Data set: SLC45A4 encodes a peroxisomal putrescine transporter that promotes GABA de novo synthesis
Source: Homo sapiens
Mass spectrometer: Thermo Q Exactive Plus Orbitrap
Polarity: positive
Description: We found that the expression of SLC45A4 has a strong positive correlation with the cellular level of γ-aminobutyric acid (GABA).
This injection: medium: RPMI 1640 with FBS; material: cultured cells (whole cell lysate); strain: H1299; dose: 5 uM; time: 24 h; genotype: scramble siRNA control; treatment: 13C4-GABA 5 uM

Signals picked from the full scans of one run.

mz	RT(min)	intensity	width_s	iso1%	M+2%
155.117	0.07	3.4e4	2	-	-
285.188	0.07	3.3e4	11	-	-
73.077	0.09	4.9e4	8	-	-
464.234	0.09	3.2e4	9	-	-
101.108	0.10	3.6e4	11	-	-
408.285	0.11	3.5e4	9	-	-
560.191	0.11	3.2e4	5	-	-
157.133	0.14	3.8e4	26	-	-
387.950	0.14	3.5e4	11	-	-
224.979	0.15	2.3e5	8	-	-
184.003	0.15	1.9e5	11	-	-
192.944	0.15	4.8e4	6	-	-
213.930	0.15	3.9e4	5	-	-
381.934	0.15	3.9e4	9	-	-
145.170	0.15	3.2e4	8	-	-
347.958	0.15	1.3e5	70	-	-
305.948	0.15	1.1e5	70	-	-
423.944	0.15	7.9e4	9	-	-
429.961	0.15	7.1e4	69	-	-
341.941	0.15	4.9e4	61	-	-
103.087	0.15	4.5e4	24	-	-
232.936	0.15	3.4e4	5	-	-
225.029	0.16	1.3e5	7	-	-
128.118	0.16	5.6e4	14	-	-
350.933	0.16	3.6e4	4	-	-
371.919	0.16	3.2e4	10	-	-
189.969	0.17	9.5e4	71	-	-
382.968	0.17	6.6e4	10	-	-
505.947	0.17	4.9e4	37	-	-
281.929	0.17	3.7e4	11	-	-
229.962	0.18	5.2e4	9	-	-
289.916	0.25	3.9e4	50	-	-
392.906	0.26	3.1e4	5	-	-
526.934	0.28	3.8e4	63	-	-
310.200	0.29	3.5e4	13	-	-
230.247	0.30	3.4e4	34	-	-
204.945	0.30	3.2e4	8	-	-
281.929	0.30	3.3e4	18	-	-
140.999	0.32	3.4e4	6	-	-
295.158	0.33	3.2e4	8	-	-
168.052	0.33	3.1e4	4	-	-
364.952	0.35	3.7e4	24	-	-
208.154	0.36	3.2e4	32	-	-
326.934	0.36	3.3e4	15	-	-
122.096	0.38	3.5e4	17	-	-
279.919	0.38	3.3e4	12	-	-
152.100	0.40	3.5e4	12	-	-
213.930	0.40	3.3e4	27	-	-
195.031	0.41	3.7e4	27	-	-
145.133	0.42	3.7e4	59	-	-
136.940	0.43	3.8e4	42	-	-
296.927	0.45	3.6e4	60	-	-
267.195	0.45	3.2e4	4	-	-
295.158	0.45	3.2e4	13	-	-
261.130	0.46	4.4e4	65	-	-
257.099	0.46	3.5e4	68	-	-
184.920	0.46	3.5e4	60	-	-
257.135	0.47	3.7e4	56	-	-
301.983	0.47	3.3e4	8	-	-
178.035	0.49	3.2e4	35	-	-
213.109	0.50	3.8e4	55	-	-
258.169	0.51	3.3e4	17	-	-
281.029	0.52	3.6e4	41	-	-
542.965	0.56	3.8e4	59	-	-
184.024	0.56	3.3e4	54	-	-
422.289	0.56	3.5e4	4	-	-
150.112	0.57	3.5e4	63	-	-
147.959	0.59	3.3e4	4	-	-
110.060	0.60	3.5e4	17	-	-
303.977	0.60	3.4e4	10	-	-
301.983	0.62	3.2e4	10	-	-
362.981	0.63	3.4e4	36	-	-
204.945	0.64	4.0e4	48	-	-
264.977	0.66	3.7e4	66	-	-
172.097	0.66	3.3e4	35	-	-
172.133	0.68	3.4e4	53	-	-
195.031	0.69	3.4e4	23	-	-
209.153	0.76	3.8e4	8	-	-
242.961	0.77	3.4e4	38	-	-
287.220	0.77	3.3e4	23	-	-
277.083	0.81	3.9e4	50	-	-
267.195	0.83	3.2e4	9	-	-
338.107	0.84	4.3e4	58	-	-
251.046	0.85	3.9e4	60	-	-
258.169	0.85	3.5e4	21	-	-
125.107	0.86	3.6e4	17	-	-
157.133	0.86	3.2e4	26	-	-
132.089	0.86	3.2e4	22	-	-
220.970	0.86	3.3e4	15	-	-
174.082	0.87	4.6e4	62	-	-
247.968	0.88	3.9e4	27	-	-
85.076	0.90	5.4e4	73	-	-
344.227	0.91	3.2e4	6	-	-
387.951	0.91	3.2e4	25	-	-
287.220	0.91	3.2e4	22	-	-
183.011	0.91	3.1e4	19	-	-
101.108	0.95	3.2e4	10	-	-
122.096	0.97	4.4e4	45	-	-
200.128	0.97	3.9e4	59	-	-
229.068	0.98	3.4e4	4	-	-
84.081	0.98	3.2e4	17	-	-
218.107	1.00	3.1e4	12	-	-
106.997	1.02	4.5e4	71	-	-
315.177	1.02	3.6e4	59	-	-
310.200	1.03	3.4e4	20	-	-
243.083	1.03	3.3e4	13	-	-
392.906	1.04	3.3e4	34	-	-
223.096	1.05	3.4e4	9	-	-
167.106	1.06	3.4e4	48	-	-
145.097	1.07	3.9e4	18	-	-
408.937	1.07	3.7e4	61	-	-
387.950	1.07	3.3e4	6	-	-
393.297	1.07	4.7e4	60	-	-
465.206	1.07	4.3e4	61	-	-
110.060	1.09	3.4e4	30	-	-
252.180	1.10	3.2e4	18	-	-
101.108	1.10	3.1e4	6	-	-
253.923	1.11	3.2e4	43	-	-
165.091	1.11	3.9e4	64	-	-
156.102	1.11	3.7e4	66	-	-
185.080	1.11	3.4e4	9	-	-
197.960	1.11	3.4e4	13	-	-
143.081	1.13	3.2e4	2	-	-
242.961	1.14	3.7e4	4	-	-
320.895	1.15	4.9e4	32	-	-
202.056	1.15	3.4e4	45	-	-
352.305	1.16	3.5e4	33	-	-
162.907	1.16	7.6e4	28	-	-
225.109	1.16	3.2e4	15	-	-
466.979	1.16	3.2e4	27	-	-
850.249	1.17	7.2e4	7	70	64
925.268	1.17	4.3e4	5	79	-
776.230	1.17	1.1e5	7	75	-
270.001	1.17	5.5e4	40	-	-
792.627	1.17	5.0e4	5	-	-
702.212	1.18	1.4e5	6	71	50
902.392	1.18	6.9e4	8	72	-
801.550	1.18	5.3e4	6	69	-
582.206	1.18	3.7e4	2	-	-
701.407	1.18	3.2e4	2	-	-
449.336	1.18	2.8e5	4	31	-
685.434	1.18	2.6e5	6	44	-
924.267	1.18	5.2e4	5	-	-
684.201	1.18	3.7e4	3	-	-
554.175	1.19	2.2e5	6	50	35
429.239	1.19	2.0e5	5	34	-
628.193	1.19	2.0e5	7	55	36
714.585	1.19	7.1e4	8	-	-
610.183	1.19	5.5e4	6	-	-
184.889	1.19	4.1e4	23	-	-
121.028	1.19	3.8e4	5	-	-
167.034	1.19	3.6e4	3	-	-
648.461	1.19	3.6e4	3	-	-
480.156	1.20	1.5e5	7	36	29
495.268	1.20	9.0e4	5	-	-
686.554	1.20	7.6e4	7	-	-
813.556	1.20	6.5e4	6	76	-
654.330	1.20	4.9e4	3	-	-
325.143	1.20	3.8e4	23	-	-
109.101	1.20	3.8e4	4	-	-
822.479	1.20	3.4e4	3	-	-
424.281	1.20	2.1e5	6	26	-
371.101	1.20	8.5e4	7	-	-
297.082	1.20	5.0e4	5	-	-
536.164	1.20	4.9e4	8	-	-
256.226	1.20	4.0e4	3	-	-
250.177	1.21	9.6e4	8	-	-
647.457	1.21	6.6e4	6	-	-
211.169	1.21	3.8e4	3	-	-
270.278	1.21	3.5e4	2	-	-
943.418	1.21	3.4e4	2	-	-
390.111	1.21	3.4e4	3	-	-
492.323	1.21	1.1e5	8	-	-
484.253	1.21	5.6e4	6	-	-
369.124	1.21	5.3e4	4	-	-
520.354	1.21	4.8e4	4	-	-
214.180	1.21	4.6e4	6	-	-
163.148	1.21	4.6e4	5	-	-
330.008	1.21	4.5e4	70	-	-
364.952	1.21	4.4e4	36	-	-
200.946	1.21	3.8e4	59	-	-
429.372	1.21	3.8e4	2	-	-
257.099	1.21	3.6e4	2	-	-
485.112	1.21	3.4e4	4	-	-
198.185	1.22	1.4e5	6	-	-
173.132	1.22	8.0e4	5	-	-
401.341	1.22	7.4e4	3	-	-
254.211	1.22	6.5e4	5	-	-
612.555	1.22	4.9e4	3	-	-
345.184	1.22	4.8e4	3	-	-
510.487	1.22	4.7e4	3	-	-
209.153	1.22	2.2e5	5	-	-
208.169	1.22	1.9e5	5	-	-
389.111	1.22	1.2e5	6	-	-
209.177	1.22	9.7e4	4	-	-
338.341	1.22	8.7e4	10	-	-
463.130	1.22	8.7e4	8	-	-
406.138	1.22	6.7e4	5	-	-
223.063	1.22	5.8e4	6	-	-
279.919	1.22	5.4e4	30	-	-
